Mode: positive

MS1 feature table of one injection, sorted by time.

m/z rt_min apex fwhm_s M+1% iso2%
186.956 0.15 3.5e1 14 - -
143.957 0.17 3.5e1 9 - -
186.957 0.38 3.6e1 11 - -
130.966 0.39 5.9e1 35 - -
186.959 0.40 3.7e1 6 - -
143.956 0.41 3.4e1 11 - -
145.930 0.44 4.3e1 30 - -
143.959 0.48 3.9e1 30 - -
158.961 0.52 1.1e2 22 - -
128.951 0.61 5.8e1 9 9 -
118.944 0.64 3.3e1 5 - -
145.928 0.64 3.2e1 7 - -
112.110 0.67 7.2e1 3 - -
129.139 0.70 8.6e1 5 - -
100.024 0.71 7.6e1 4 - -
772.815 0.71 5.9e1 3 - -
678.824 0.71 3.7e1 3 - -
268.944 0.72 1.6e2 4 - -
410.916 0.72 1.6e2 4 - -
383.921 0.72 1.4e2 3 - -
643.862 0.72 1.3e2 3 66 -
686.810 0.72 1.3e2 4 65 -
412.917 0.72 1.2e2 3 - -
526.893 0.72 1.2e2 4 - -
385.916 0.72 1.2e2 3 - -
524.893 0.72 1.1e2 4 - -
525.897 0.72 8.6e1 4 - -
270.945 0.72 8.5e1 3 - -
296.942 0.72 8.3e1 4 - -
900.787 0.72 8.2e1 2 75 -
628.854 0.72 7.8e1 4 - -
512.872 0.72 7.4e1 4 - -
123.040 0.72 7.4e1 5 - -
898.792 0.72 7.4e1 4 85 -
416.874 0.72 7.4e1 3 - -
386.916 0.72 7.3e1 4 - -
612.868 0.72 6.4e1 3 - -
514.876 0.72 6.2e1 4 54 -
787.808 0.72 6.0e1 3 - -
560.852 0.72 6.0e1 3 - -
445.861 0.72 5.6e1 3 - -
598.831 0.72 5.3e1 4 - -
771.819 0.72 5.3e1 2 - -
467.866 0.72 5.2e1 3 - -
132.999 0.72 5.1e1 4 - -
682.812 0.72 4.9e1 3 - -
149.953 0.72 4.9e1 5 - -
224.906 0.72 4.6e1 4 - -
914.766 0.72 4.2e1 3 - -
545.855 0.72 3.9e1 3 - -
356.919 0.72 3.9e1 4 - -
116.986 0.72 3.8e1 4 - -
710.791 0.72 3.1e1 3 - -
917.758 0.72 3.1e1 3 - -
458.849 0.73 1.7e2 4 - -
572.825 0.73 1.7e2 3 46 44
201.974 0.73 1.6e2 4 - -
183.963 0.73 1.5e2 4 - -
414.876 0.73 1.4e2 3 - -
216.948 0.73 1.2e2 4 - -
110.264 0.73 1.0e2 2 - -
544.866 0.73 1.0e2 3 - -
528.869 0.73 8.9e1 3 - -
263.930 0.73 8.8e1 4 - -
110.312 0.73 8.7e1 3 - -
430.872 0.73 8.6e1 4 - -
468.870 0.73 8.1e1 3 - -
770.829 0.73 8.0e1 3 - -
614.841 0.73 6.5e1 3 - -
784.806 0.73 6.3e1 3 - -
129.025 0.73 6.2e1 3 - -
800.790 0.73 5.9e1 3 - -
626.851 0.73 5.9e1 3 - -
105.003 0.73 5.5e1 4 - -
513.877 0.73 4.9e1 4 - -
712.792 0.73 4.5e1 4 - -
886.790 0.73 4.3e1 3 - -
255.940 0.73 4.3e1 3 - -
240.962 0.73 4.2e1 4 - -
130.018 0.73 4.2e1 4 - -
915.775 0.73 3.9e1 2 - -
788.800 0.73 3.9e1 4 - -
469.866 0.73 3.9e1 2 - -
115.989 0.73 3.5e1 4 - -
885.795 0.73 3.3e1 3 - -
698.807 0.73 3.3e1 3 - -
202.971 0.74 1.6e2 5 25 -
184.960 0.74 1.6e2 4 - -
541.869 0.74 1.4e2 4 - -
415.871 0.74 8.3e1 4 - -
785.799 0.74 6.2e1 3 - -
482.838 0.74 3.9e1 3 - -
152.036 0.74 3.8e1 4 - -
466.868 0.74 7.2e1 4 - -
238.884 0.74 5.4e1 3 - -
773.808 0.74 3.1e1 3 - -
1000.501 0.78 1.1e2 3 - -
1304.341 0.79 1.5e2 2 - -
1216.397 0.79 1.2e2 3 - -
294.843 0.79 1.7e2 3 - -
1036.467 0.79 1.4e2 2 - -
526.752 0.79 1.4e2 2 - -
462.762 0.79 1.3e2 2 - -
1342.319 0.79 6.9e1 3 - -
105.111 0.85 1.1e2 4 - -
104.357 0.85 7.3e1 3 - -
102.053 0.86 1.1e2 3 - -
174.893 0.86 7.8e1 5 - -
214.056 0.87 7.9e1 3 - -
149.065 0.87 4.9e1 2 - -
134.045 0.87 3.6e1 9 - -
127.037 0.88 1.5e2 4 9 -
221.026 0.88 4.6e1 4 - -
564.209 0.89 9.5e1 2 - -
442.952 0.90 3.6e1 3 - -
353.079 0.90 1.4e2 3 - -
605.008 0.90 6.3e1 4 - -
379.060 0.90 5.3e1 7 - -
1543.346 0.92 1.2e2 3 - -
427.090 0.92 9.4e1 4 - -
323.071 0.92 6.4e1 3 - -
462.178 0.92 4.5e1 2 - -
860.106 0.92 3.8e1 3 - -
118.082 0.92 3.2e1 3 - -
1066.297 0.93 1.7e2 3 - -
489.185 0.93 1.6e2 2 - -
748.249 0.93 1.6e2 2 - -
652.223 0.93 1.3e2 3 - -
475.168 0.93 1.1e2 3 - -
1067.315 0.93 1.0e2 3 - -
712.182 0.93 6.7e1 3 - -
106.048 0.93 5.1e1 4 - -
129.019 0.93 4.4e1 4 - -
265.011 0.93 3.7e1 4 - -
418.149 0.93 3.7e1 3 - -
163.059 0.94 1.7e2 3 - -
739.148 0.94 1.5e2 3 - -
441.095 0.94 1.1e2 3 - -
834.086 0.94 1.1e2 2 - -
837.126 0.94 1.1e2 4 - -
263.084 0.94 1.0e2 6 - -
124.040 0.94 8.5e1 2 - -
249.033 0.94 5.6e1 4 - -
398.053 0.94 4.9e1 4 - -
836.096 0.94 4.8e1 3 - -
189.037 0.94 4.6e1 6 - -
109.027 0.94 4.6e1 3 - -
576.092 0.94 4.0e1 4 - -
219.089 0.94 3.5e1 4 - -
351.068 0.94 3.4e1 4 - -
527.140 0.94 3.4e1 4 - -
513.963 0.95 8.5e1 3 - -
837.116 0.95 8.3e1 4 - -
289.088 0.95 6.1e1 4 - -
377.045 0.95 6.0e1 3 - -
821.167 0.95 5.2e1 4 - -
856.078 0.95 5.1e1 2 - -
683.133 0.95 4.5e1 3 - -
282.048 0.95 4.4e1 4 - -
115.038 0.95 4.3e1 6 - -
275.991 0.95 4.2e1 6 - -
405.009 0.95 4.2e1 9 - -
515.957 0.95 3.6e1 3 - -
265.015 0.95 3.3e1 4 - -
115.036 0.96 3.9e1 7 - -
367.081 0.96 3.5e1 7 - -
130.084 0.96 1.4e2 3 - -
264.019 0.97 3.3e1 7 - -
277.026 0.98 8.7e1 6 - -
230.989 0.98 7.0e1 3 - -
264.015 0.98 3.6e1 7 - -
118.085 1.00 1.2e2 5 - -
277.021 1.00 8.6e1 4 - -
384.075 1.00 3.3e1 2 - -
495.004 1.03 6.0e1 6 29 -
397.038 1.03 4.8e1 6 - -
277.022 1.09 5.9e1 4 - -
157.010 1.11 4.3e1 8 - -
175.021 1.11 3.2e1 9 - -
128.947 1.13 3.2e1 5 - -
229.959 1.14 3.3e1 7 - -
233.058 1.17 5.4e1 6 - -
175.114 1.17 3.5e1 6 - -
346.038 1.18 5.5e1 7 - -
158.959 1.18 3.7e1 8 - -
310.084 1.19 1.1e2 11 - -
340.076 1.19 4.5e1 8 - -
128.952 1.19 3.2e1 13 - -
233.055 1.21 5.0e1 6 - -
141.018 1.22 5.3e1 5 - -
177.038 1.22 4.1e1 10 - -
131.033 1.22 3.1e1 8 - -
129.018 1.23 3.2e1 16 - -
124.038 1.24 6.8e1 3 - -
256.077 1.24 5.9e1 3 - -
356.145 1.30 3.6e1 3 - -
277.027 1.31 1.2e2 12 - -
302.128 1.31 5.0e1 3 - -
348.062 1.31 4.3e1 3 - -
131.090 1.31 4.2e1 2 - -
162.076 1.31 3.9e1 3 - -
233.054 1.33 7.4e1 3 - -
340.072 1.33 4.6e1 9 - -
307.077 1.33 3.4e1 6 - -
263.011 1.34 4.5e1 5 - -
128.949 1.35 4.3e1 10 - -
150.056 1.44 1.5e2 6 - -
133.029 1.44 9.3e1 7 - -
162.020 1.45 1.4e2 8 - -
133.032 1.45 9.7e1 7 - -
346.042 1.45 6.8e1 10 - -
669.080 1.45 4.7e1 6 46 -
104.051 1.45 4.6e1 6 - -
130.968 1.45 4.3e1 11 - -
290.076 1.45 4.1e1 7 - -
668.078 1.46 6.6e1 4 - -
615.164 1.48 1.6e2 5 27 -
340.077 1.48 1.1e2 7 - -
308.514 1.48 1.1e2 5 - -
308.592 1.48 6.6e1 5 - -
362.006 1.48 5.7e1 4 - -
233.056 1.49 1.8e2 8 16 -
360.995 1.49 5.5e1 9 - -
664.105 1.50 6.6e1 3 - -
251.069 1.50 4.9e1 3 - -
745.129 1.51 4.6e1 6 - -
158.960 1.54 7.8e1 22 - -
277.027 1.54 5.6e1 6 - -
428.032 1.55 4.3e1 3 - -
524.050 1.55 3.2e1 4 - -
141.957 1.57 1.3e2 89 - -
491.970 1.58 5.8e1 7 - -
358.096 1.59 9.5e1 6 19 -
130.967 1.59 4.0e1 10 - -
475.998 1.59 3.4e1 6 - -
196.044 1.60 1.6e2 7 - -
411.005 1.60 7.8e1 6 31 -
158.003 1.60 3.8e1 11 - -
396.051 1.61 4.8e1 6 - -
146.063 1.61 3.4e1 6 - -
326.962 1.68 1.3e2 6 - -
298.007 1.68 6.1e1 5 - -
256.962 1.69 6.8e1 6 - -
117.016 1.69 3.2e1 5 - -
211.961 1.70 1.5e2 6 12 22
228.965 1.70 1.3e2 7 19 -
215.942 1.70 3.3e1 6 - -
143.955 1.70 3.2e1 13 - -
228.005 1.71 5.6e1 8 - -
130.048 1.72 8.5e1 11 - -
130.967 1.76 5.3e1 4 - -
277.065 1.80 3.9e1 3 - -
145.931 1.82 3.6e1 6 - -
408.098 1.83 3.4e1 9 - -
333.134 1.84 1.5e2 4 - -
173.138 1.84 5.6e1 3 - -
482.096 1.87 7.0e1 5 - -
309.023 1.87 5.4e1 3 - -
482.105 1.88 6.3e1 4 - -
484.107 1.89 1.4e2 5 - -
308.082 1.89 1.1e2 6 - -
312.128 1.89 7.8e1 3 - -
355.070 1.89 7.3e1 3 - -
538.116 1.89 5.1e1 5 - -
165.053 1.89 1.5e2 5 - -
298.558 1.89 3.8e1 4 - -
147.044 1.89 3.1e1 4 - -
166.068 1.91 6.9e1 4 - -
241.150 1.91 5.0e1 12 - -
328.121 1.91 4.7e1 4 - -
170.042 1.91 3.2e1 3 - -
158.000 1.93 6.4e1 14 - -
186.957 1.94 4.9e1 13 - -
414.157 1.96 4.6e1 3 - -
372.107 1.99 4.3e1 4 - -
176.036 2.00 5.4e1 2 - -
210.058 2.00 4.3e1 5 - -
122.068 2.01 5.1e1 4 - -
138.090 2.02 7.3e1 4 14 -
147.046 2.04 1.3e2 3 - -
152.056 2.05 3.9e1 3 - -
116.068 2.05 3.2e1 3 - -
392.105 2.07 4.1e1 4 - -
241.155 2.07 3.6e1 5 - -
307.085 2.09 4.3e1 4 - -
613.189 2.11 3.5e1 3 - -
128.950 2.16 6.7e1 35 - -
180.085 2.18 1.7e2 3 - -
342.135 2.18 9.6e1 3 - -
229.152 2.18 3.4e1 4 - -
102.013 2.18 3.2e1 15 - -
306.100 2.25 4.6e1 4 - -
303.080 2.27 4.9e1 4 - -
158.001 2.35 9.4e1 36 - -
128.951 2.35 7.0e1 10 - -
102.011 2.36 3.2e1 10 - -
146.060 2.37 1.1e2 4 19 -
435.183 2.38 3.4e1 2 - -
227.072 2.40 8.2e1 3 - -
180.063 2.41 1.2e2 3 - -
209.042 2.42 1.5e2 4 - -
164.069 2.43 1.2e2 3 - -
192.062 2.43 6.3e1 3 - -
514.145 2.44 6.6e1 2 - -
125.022 2.45 9.2e1 3 - -
343.038 2.45 3.9e1 5 - -
138.052 2.46 7.1e1 3 - -
247.126 2.47 4.3e1 3 - -
128.949 2.50 5.9e1 4 - -
127.038 2.53 9.1e1 3 - -
109.028 2.54 3.5e1 3 - -
461.957 2.55 1.7e2 3 19 42
380.995 2.55 1.5e2 2 24 -
328.084 2.55 1.3e2 2 - -
431.996 2.55 1.3e2 3 - -
166.034 2.55 1.1e2 3 - -
148.024 2.55 1.0e2 3 - -
312.080 2.55 4.2e1 5 - -
118.029 2.55 9.8e1 5 - -
454.167 2.55 4.5e1 3 - -
240.049 2.56 1.2e2 2 - -
167.089 2.57 1.1e2 3 - -
121.085 2.57 6.8e1 3 - -
485.205 2.57 5.6e1 3 24 -
178.047 2.57 4.2e1 4 - -
128.952 2.59 5.6e1 5 - -
344.079 2.61 6.0e1 5 - -
358.086 2.64 6.1e1 5 19 -
369.992 2.65 1.6e2 3 - -
158.080 2.65 1.0e2 5 - -
365.184 2.65 3.5e1 5 - -
155.032 2.66 1.0e2 3 - -
137.022 2.66 5.8e1 3 - -
385.108 2.66 4.6e1 2 - -
231.050 2.66 5.5e1 2 - -
127.037 2.66 5.1e1 3 - -
195.121 2.66 3.9e1 5 - -
194.082 2.68 9.6e1 4 - -
162.059 2.68 5.0e1 2 - -
130.965 2.71 8.8e1 71 - -
111.021 2.74 3.2e1 6 - -
125.021 2.76 1.6e2 4 - -
415.112 2.76 5.1e1 3 - -
282.975 2.76 4.9e1 4 - -
158.002 2.78 1.0e2 29 - -
400.139 2.82 1.7e2 3 - -
534.016 2.82 7.9e1 3 - -
439.213 2.82 6.5e1 3 - -
188.108 2.83 1.6e2 3 - -
453.050 2.83 7.0e1 3 - -
113.963 2.87 1.4e2 78 - -
319.127 2.89 3.9e1 4 - -
186.955 2.90 6.9e1 60 - -
128.950 2.93 6.5e1 26 - -
130.007 2.95 4.5e1 62 - -
285.990 2.99 3.7e1 3 - -
102.013 3.01 4.9e1 23 - -
158.960 3.02 1.7e2 78 - -
310.156 3.02 7.7e1 3 - -
239.145 3.03 3.7e1 4 - -
313.922 3.04 4.4e1 7 - -
474.967 3.05 1.4e2 6 - -
568.088 3.05 3.5e1 3 - -
376.067 3.06 1.5e2 3 - -
958.175 3.06 1.4e2 3 96 -
422.056 3.06 1.3e2 2 - -
1091.050 3.06 1.3e2 3 68 -
668.988 3.06 1.3e2 4 40 -
404.043 3.06 8.9e1 3 - -
1184.196 3.06 8.8e1 3 63 -
1090.049 3.06 8.7e1 4 - -
654.019 3.06 8.3e1 4 - -
766.956 3.06 8.0e1 4 - -
939.167 3.06 7.1e1 3 - -
779.149 3.06 6.8e1 4 - -
476.970 3.06 6.5e1 6 - -
128.052 3.06 6.5e1 3 - -
1233.164 3.06 6.2e1 2 - -
817.068 3.06 5.7e1 5 48 53
1106.243 3.06 5.4e1 2 - -
1117.094 3.06 4.8e1 2 - -
899.024 3.06 4.4e1 2 - -
1382.027 3.06 3.4e1 3 97 -
960.969 3.06 3.3e1 3 - -
1075.073 3.06 3.1e1 3 - -
294.097 3.07 1.4e2 4 - -
767.961 3.07 1.1e2 3 45 -
767.147 3.07 9.3e1 3 - -
738.009 3.07 6.0e1 4 39 -
506.940 3.07 6.0e1 3 - -
130.066 3.07 5.6e1 4 - -
147.030 3.07 5.3e1 4 - -
118.999 3.07 3.7e1 3 - -
619.087 3.07 3.4e1 4 - -
507.945 3.08 9.9e1 5 - -
196.045 3.08 8.0e1 6 - -
867.067 3.08 7.1e1 5 41 -
640.037 3.08 6.7e1 5 - -
364.083 3.08 5.4e1 4 - -
656.027 3.08 3.6e1 4 - -
